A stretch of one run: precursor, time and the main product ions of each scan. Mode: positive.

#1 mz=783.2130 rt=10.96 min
STRONG [>10%]: 783.2133
WEAK [<10%]: 115.1096	133.1022	173.1551	184.0705	231.1969	233.1777	237.1104	329.1559	389.2511	429.2758	763.5338	771.2083	777.8894	780.5205	780.5563	781.5300

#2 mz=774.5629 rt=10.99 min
STRONG [>10%]: 81.0317	115.1114	117.0903	173.1532	184.0720	185.1333	214.1541	231.1946	233.1744	243.1755	301.2160	341.2249	370.2531	371.2388	408.2793	429.2809	466.3159	631.4294
WEAK [<10%]: 174.1564	232.1977	255.1573	272.1949	347.2785	369.2621	379.2565	437.2962	445.3228	486.3383	487.3215	488.2841	495.3387	524.3657	544.3707	602.4294	772.5369	772.8582

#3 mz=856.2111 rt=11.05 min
STRONG [>10%]: 355.0670	356.0743	357.0668	783.5402	856.2078
WEAK [<10%]: 117.0903	123.0425	223.0608	237.1127	239.0905	268.0002	281.0548	287.0044	299.0659	300.0634	301.0670	358.0650	359.0250	361.0256	371.1048	373.0945	374.0987	393.2060	431.0838	448.1139

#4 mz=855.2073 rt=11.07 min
STRONG [>10%]: 299.0627	355.0683	356.0688	357.0657	359.0335	371.1004	372.1029	855.2099
WEAK [<10%]: 164.9218	167.0542	192.9453	223.0599	225.0425	267.9963	285.0031	286.0145	297.0877	301.0576	341.0219	360.0309	373.0844	429.0924	430.0872	431.0866	783.5517	853.5626

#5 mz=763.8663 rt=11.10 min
STRONG [>10%]: 763.8644
WEAK [<10%]: 87.0448	99.0793	115.1120	117.0910	173.1544	175.1338	186.1244	195.1031	231.1940	233.1777	272.2003	313.2047	324.1485	760.5378	761.5318

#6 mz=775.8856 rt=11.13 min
STRONG [>10%]: 115.1121	117.0920	173.1532	174.1562	185.1330	214.1543	231.1966	233.1728	243.1770	272.1969	289.2366	311.2165	341.2290	371.2404	379.2552	408.2754	408.7806	429.2810	437.3069	466.3158	487.3273	631.9432
WEAK [<10%]: 81.0323	197.0767	301.7165	369.2622	387.2742	457.3195	485.3430	486.3323	495.3409	544.3820	602.4185	773.2014	773.5302	773.8674

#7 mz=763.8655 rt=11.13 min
STRONG [>10%]: 117.0911	763.8641
WEAK [<10%]: 81.0309	115.1129	173.1542	175.1314	185.1341	193.0815	221.1172	223.0930	231.1936	233.1747	243.1747	267.1160	330.2570	393.2217	717.4762	761.0056	761.4951

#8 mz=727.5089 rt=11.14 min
STRONG [>10%]: 173.1539	685.4329	727.5067
WEAK [<10%]: 123.0429	175.1344	253.1077	295.1512	645.4228	686.4379	725.5862

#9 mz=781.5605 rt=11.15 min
STRONG [>10%]: 115.1115	173.1527	185.1308	193.0816	197.0764	214.1534	408.2818	738.5166	764.2026	764.5357	778.1550	778.3343	778.4974	778.5880	778.6634	778.8420	779.5059

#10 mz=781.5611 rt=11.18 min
STRONG [>10%]: 115.1113	173.1560	181.0814	231.1944	289.2366	311.2176	387.2707	408.2825	748.2903	763.5145	763.8614	764.1967	777.6414	778.1718	778.5087	778.6376	778.8333	779.0690	779.6323	779.6838	781.5544

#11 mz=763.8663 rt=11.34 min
STRONG [>10%]: 763.8652
WEAK [<10%]: 82.9478	115.1102	117.0898	123.0391	173.1556	184.0714	185.1333	198.9820	214.1531	243.1726	255.1526	371.2362	399.2030	429.2840	762.1384	762.3229

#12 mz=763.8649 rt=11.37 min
STRONG [>10%]: 763.8663
WEAK [<10%]: 115.1121	117.0897	173.1540	184.0753	185.1319	214.1574	272.1960	545.3667	749.8341	761.5406

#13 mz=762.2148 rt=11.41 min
STRONG [>10%]: 115.1128	173.1553	214.1580	759.4721

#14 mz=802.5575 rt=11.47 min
STRONG [>10%]: 782.8882	783.2086	783.5492	784.2205	799.4838	802.5581
WEAK [<10%]: 763.5270	783.8914	798.4258	798.4993	798.8397	800.4701	800.5542	801.0326

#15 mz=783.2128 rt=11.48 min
STRONG [>10%]: 783.2127
WEAK [<10%]: 115.1124	173.1528	226.9511	231.1964	289.2349	307.1527	763.5234	763.8654	764.1963	780.5314

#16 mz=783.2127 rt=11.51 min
STRONG [>10%]: 783.2128
WEAK [<10%]: 173.1529	214.1547	763.5306	763.8618	764.2050	764.5410	764.8677	781.5336	781.5777

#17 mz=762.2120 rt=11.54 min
STRONG [>10%]: 115.1113	184.0740	231.1937	425.2124	469.2484	559.3809	758.8610	759.4755

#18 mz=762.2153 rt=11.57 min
STRONG [>10%]: 115.1122	173.1518	185.1346	214.1559	233.1813	379.2579	758.5498	759.1135	760.5462	762.2101

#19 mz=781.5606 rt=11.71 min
STRONG [>10%]: 64.9774	173.1509	174.1597	231.1910	283.1152	371.2400	379.2515	667.3172	738.5192	763.5419	763.8635	764.2031	764.5385	778.5024	778.8257	779.1580	779.5278

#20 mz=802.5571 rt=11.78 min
STRONG [>10%]: 782.8782	783.2127	783.5419	802.5620
WEAK [<10%]: 181.0837	267.1162	783.8809	784.2254	799.1964	799.5430	800.0598	800.5439	801.0473

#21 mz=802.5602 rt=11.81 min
STRONG [>10%]: 782.8773	783.2087	802.5609
WEAK [<10%]: 216.9253	639.5840	783.5609	783.8747	784.2125	799.1702	799.5591	800.0322	800.5188	800.5809

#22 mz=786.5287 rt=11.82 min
STRONG [>10%]: 782.8772	783.2116	783.5482	783.8815	784.2152
WEAK [<10%]: 763.5291	763.8669	784.5510

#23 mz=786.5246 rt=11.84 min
STRONG [>10%]: 782.8774	783.2130	783.5477	783.8815	784.2153
WEAK [<10%]: 763.5286	763.8683	764.2028	784.5513

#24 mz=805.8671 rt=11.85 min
STRONG [>10%]: 782.8765	783.2109	802.2278	802.5582	802.8917	803.2308	803.5594
WEAK [<10%]: 763.5339	783.5503	783.8821	784.2187	803.8943

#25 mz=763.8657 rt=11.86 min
STRONG [>10%]: 763.8667
WEAK [<10%]: 115.1123	173.1548	761.5114

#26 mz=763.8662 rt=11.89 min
STRONG [>10%]: 763.8655
WEAK [<10%]: 81.0324	115.1115	173.1529	198.9751	231.1954	761.7761

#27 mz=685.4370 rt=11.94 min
STRONG [>10%]: 685.4371

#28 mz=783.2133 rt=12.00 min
STRONG [>10%]: 783.2134
WEAK [<10%]: 115.1133	123.0440	124.0883	173.1551	237.1101	247.1658	763.5335	763.8659	764.1984	764.5384	779.4635	780.5145	781.3652	781.4227	781.4919

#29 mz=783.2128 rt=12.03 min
STRONG [>10%]: 763.8642	783.2124
WEAK [<10%]: 173.1541	185.1386	214.1562	311.1419	763.5317	764.2012	764.5369	768.4628	781.5226	781.7045

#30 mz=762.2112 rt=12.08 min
STRONG [>10%]: 158.9637	173.1524	195.0946	758.8676	759.5723

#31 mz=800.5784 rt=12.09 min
STRONG [>10%]: 181.0776	214.1552	763.8713	782.8836	783.2125	783.5368	797.5218	797.8422	798.1733	798.5193	798.8433	800.5891

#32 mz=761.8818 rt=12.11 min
STRONG [>10%]: 101.0732	115.1120	173.1528	185.1329	576.7273

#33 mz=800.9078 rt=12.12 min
STRONG [>10%]: 173.1517	757.8552	758.1874	782.8693	783.2157	783.5479	783.8770	797.5032	797.6356	797.8634	798.1810	798.5091	798.8473

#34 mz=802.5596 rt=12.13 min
STRONG [>10%]: 802.5599
WEAK [<10%]: 115.1121	782.8784	783.2200	783.5546	783.8728	784.2158	799.2277	799.4760	800.5823

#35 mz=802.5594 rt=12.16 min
STRONG [>10%]: 802.5594
WEAK [<10%]: 115.1163	173.1517	231.1917	369.2694	782.8771	783.2111	783.5433	783.8862	798.8370	799.5065	799.7045	800.0951	800.5855	800.8250

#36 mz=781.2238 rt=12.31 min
STRONG [>10%]: 233.0370	763.5239	763.8597	764.2017	778.5005	778.5662	778.8238	779.0170	779.2524	779.5336

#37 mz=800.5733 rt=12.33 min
STRONG [>10%]: 115.1100	173.1540	181.0823	757.5170	757.8533	763.5237	763.8672	782.8680	783.2318	783.5418	797.5020	797.6329	797.8425	798.1792	798.5329	798.8477	800.5706

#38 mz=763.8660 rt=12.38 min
STRONG [>10%]: 763.8652
WEAK [<10%]: 107.9676	115.1128	173.1566	198.9781	435.1952

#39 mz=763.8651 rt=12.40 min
STRONG [>10%]: 763.8652
WEAK [<10%]: 760.5140	761.4007	761.5119

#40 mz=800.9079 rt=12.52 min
STRONG [>10%]: 173.1545	764.1995	782.8694	789.4587	797.5042	797.6936	797.8433	798.1768	798.5284	799.1895	799.3895

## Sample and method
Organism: Homo sapiens
Mass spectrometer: maXis
Preparation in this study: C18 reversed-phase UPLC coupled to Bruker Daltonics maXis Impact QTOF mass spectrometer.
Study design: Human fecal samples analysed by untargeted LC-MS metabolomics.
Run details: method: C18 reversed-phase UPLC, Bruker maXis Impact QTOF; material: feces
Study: ONR - Human- QTOF
